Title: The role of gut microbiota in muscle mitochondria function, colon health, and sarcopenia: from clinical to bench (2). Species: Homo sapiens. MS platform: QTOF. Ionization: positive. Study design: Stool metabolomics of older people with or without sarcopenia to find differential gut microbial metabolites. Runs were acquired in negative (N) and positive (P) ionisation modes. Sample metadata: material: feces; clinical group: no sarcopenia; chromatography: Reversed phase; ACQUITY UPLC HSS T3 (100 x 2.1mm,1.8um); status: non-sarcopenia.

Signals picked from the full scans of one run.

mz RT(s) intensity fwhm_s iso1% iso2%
247.004 41 1.1e4 1 - -
188.176 41 6.1e3 2 - -
262.980 41 5.1e3 2 - -
210.157 41 2.4e3 1 - -
329.007 41 7.9e3 2 16 10
344.983 41 6.3e3 2 10 -
145.170 41 4.8e3 2 - -
493.012 41 4.7e3 2 23 -
411.009 41 3.6e3 1 21 -
426.984 41 2.4e3 3 - -
104.993 42 1.5e4 3 - -
186.995 42 5.6e3 3 - -
508.987 42 2.9e3 2 - -
575.013 42 1.6e3 2 - -
360.956 42 1.5e3 3 - -
278.952 42 1.0e3 3 - -
657.017 42 1.0e3 2 - -
524.961 42 9.9e2 2 - -
268.999 42 2.0e4 3 5 -
433.004 42 3.9e3 2 - -
351.001 42 3.4e3 3 - -
515.006 42 3.1e3 2 - -
366.975 42 2.6e3 2 - -
448.977 42 2.4e3 2 - -
530.980 42 1.8e3 2 - -
597.009 42 1.3e3 2 - -
164.921 42 1.1e3 2 - -
284.972 43 8.0e3 2 5 6
202.969 43 1.7e3 2 - -
136.940 43 1.6e3 3 - -
300.946 43 1.1e3 2 - -
80.948 44 6.5e3 2 - -
112.896 44 5.3e3 2 - -
96.922 44 3.8e3 2 - -
114.893 44 2.4e3 2 - -
146.165 44 2.4e3 2 - -
98.919 44 1.9e3 2 - -
82.946 44 1.8e3 2 - -
175.119 45 1.0e3 3 - -
165.132 45 1.9e5 2 4 -
124.024 45 2.9e3 2 14 -
99.980 45 1.7e3 2 - -
103.040 45 1.7e3 2 - -
98.975 45 1.6e3 2 - -
82.998 45 1.1e3 2 - -
160.097 46 1.3e4 1 - -
188.176 46 4.3e3 2 - -
145.170 47 3.0e3 4 - -
284.972 48 3.1e3 2 - -
433.004 48 1.2e3 2 - -
448.977 48 1.1e3 2 - -
203.087 48 8.7e3 3 7 5
268.998 48 5.2e3 2 - -
235.202 48 3.5e3 2 - -
220.034 48 1.7e3 3 - -
351.001 48 1.0e3 2 - -
104.108 49 6.3e4 3 4 -
187.113 49 1.6e4 2 6 -
170.058 49 5.5e3 2 - -
104.993 49 5.0e3 3 - -
204.060 49 3.8e3 2 - -
247.202 49 3.4e3 2 - -
309.226 49 1.3e3 3 - -
198.052 49 1.2e3 4 - -
125.021 49 1.2e3 3 - -
166.084 49 4.0e4 2 - -
154.084 49 1.8e4 2 - -
182.079 49 1.5e4 2 - -
297.179 49 1.1e4 2 - -
182.058 49 1.1e4 1 - -
309.179 49 8.4e3 2 - -
136.048 49 4.9e3 2 - -
188.175 49 4.4e3 2 - -
167.115 49 4.0e3 2 - -
146.154 49 3.8e3 3 - -
285.178 49 3.3e3 2 - -
182.115 49 3.2e3 1 - -
162.050 49 2.0e3 2 - -
116.107 49 1.2e3 3 - -
179.147 50 1.2e4 3 7 -
145.134 50 1.0e4 2 - -
114.067 50 4.9e3 4 - -
287.244 50 3.7e3 2 - -
128.107 50 1.5e3 2 - -
226.068 50 1.5e3 2 - -
160.134 50 3.4e5 3 5 -
144.103 50 4.8e4 2 5 -
132.102 50 1.9e4 2 6 -
146.118 50 1.4e4 3 - -
86.097 50 7.8e3 6 - -
101.060 50 5.2e3 2 - -
138.055 50 3.1e3 2 - -
124.039 50 1.5e3 2 - -
190.144 50 1.4e3 3 - -
230.187 51 6.8e4 2 7 -
72.081 51 3.4e4 2 3 -
118.086 51 2.1e4 2 - -
130.087 51 6.6e3 2 - -
114.092 51 3.5e3 3 - -
84.081 51 3.3e3 5 - -
229.154 51 3.2e3 2 - -
116.071 51 1.6e3 2 - -
70.065 51 1.5e3 3 - -
84.045 51 1.5e3 2 - -
55.055 51 1.5e3 2 - -
148.061 51 1.0e3 2 - -
214.981 51 1.5e4 2 12 46
245.150 51 6.1e3 2 - -
186.087 51 5.2e3 2 - -
241.155 51 3.7e3 2 - -
227.930 51 1.7e3 2 - -
165.132 52 9.6e4 3 4 -
292.995 52 5.4e3 2 19 58
242.000 52 3.0e3 2 - -
136.967 52 2.0e3 2 - -
168.113 52 1.3e3 2 - -
308.973 52 1.1e3 8 - -
218.974 52 9.7e2 3 - -
230.959 52 3.1e3 7 - -
232.956 52 1.2e3 4 - -
239.026 53 7.9e4 3 11 16
146.165 53 3.0e4 2 6 -
161.012 53 1.9e4 4 14 14
381.038 53 1.6e4 2 27 32
129.139 53 4.9e3 3 - -
303.023 53 4.7e3 3 32 33
112.112 53 2.4e3 3 - -
129.514 53 1.6e3 7 - -
81.991 53 1.1e3 7 - -
255.004 53 4.8e4 3 4 5
90.007 53 1.0e4 7 - -
101.004 53 9.2e3 15 - -
129.013 53 6.7e3 7 - -
82.495 53 4.1e3 8 - -
121.502 53 3.3e3 7 - -
397.014 53 2.8e3 2 - -
319.001 53 2.7e3 2 - -
258.994 53 2.6e3 3 - -
243.016 53 2.5e3 3 - -
91.005 53 2.3e3 8 - -
90.507 53 1.5e3 7 - -
180.980 53 1.4e3 3 - -
82.997 53 1.3e3 6 - -
74.983 53 1.3e3 7 - -
385.029 53 1.3e3 2 - -
245.233 53 1.0e3 2 - -
188.176 54 3.6e4 2 7 -
176.989 54 3.1e4 4 3 3
98.975 54 6.2e3 4 - -
145.170 54 5.0e3 3 - -
130.012 54 2.0e3 6 - -
158.166 54 1.2e3 2 - -
156.149 54 1.0e3 2 - -
171.150 54 3.2e3 3 - -
112.087 54 1.6e3 3 - -
246.218 54 1.4e3 3 - -
287.245 55 1.8e4 2 10 -
202.191 55 1.9e3 3 - -
246.181 55 1.4e3 4 - -
253.155 56 1.4e3 3 - -
152.071 56 1.2e3 2 - -
137.046 56 1.1e3 5 - -
114.067 56 5.1e4 2 3 -
165.132 56 3.0e4 4 5 -
97.995 56 1.3e4 13 - -
146.118 56 1.2e4 4 7 -
137.002 56 3.7e3 13 - -
351.976 56 1.1e3 10 29 -
90.483 57 3.9e3 13 - -
113.071 57 9.9e2 2 - -
72.081 57 3.6e4 3 - -
242.000 57 3.4e3 4 16 20
144.102 57 2.2e3 4 - -
98.993 57 1.2e3 12 - -
118.086 58 6.1e3 3 - -
131.118 58 3.7e3 2 - -
58.988 58 3.6e3 14 - -
160.097 58 3.6e3 4 9 -
100.076 58 3.0e3 3 - -
116.107 58 2.2e3 2 - -
124.039 58 2.0e3 4 - -
162.058 58 1.1e3 4 - -
140.071 58 1.1e3 2 - -
132.102 58 3.6e3 4 - -
257.978 58 2.7e3 8 - -
63.999 58 2.5e3 13 - -
150.077 58 2.1e3 3 - -
105.982 58 1.7e3 8 - -
227.930 58 1.4e3 5 - -
267.170 58 1.2e3 2 - -
305.944 58 1.1e3 5 - -
130.109 59 1.8e3 3 - -
101.060 59 5.6e3 4 - -
79.022 60 3.9e5 12 1 3
160.134 60 3.6e5 3 5 -
154.098 60 1.6e4 3 5 -
95.061 60 4.2e3 3 - -
112.087 60 2.0e3 4 - -
265.111 60 1.5e3 4 - -
146.155 60 6.6e3 3 7 -
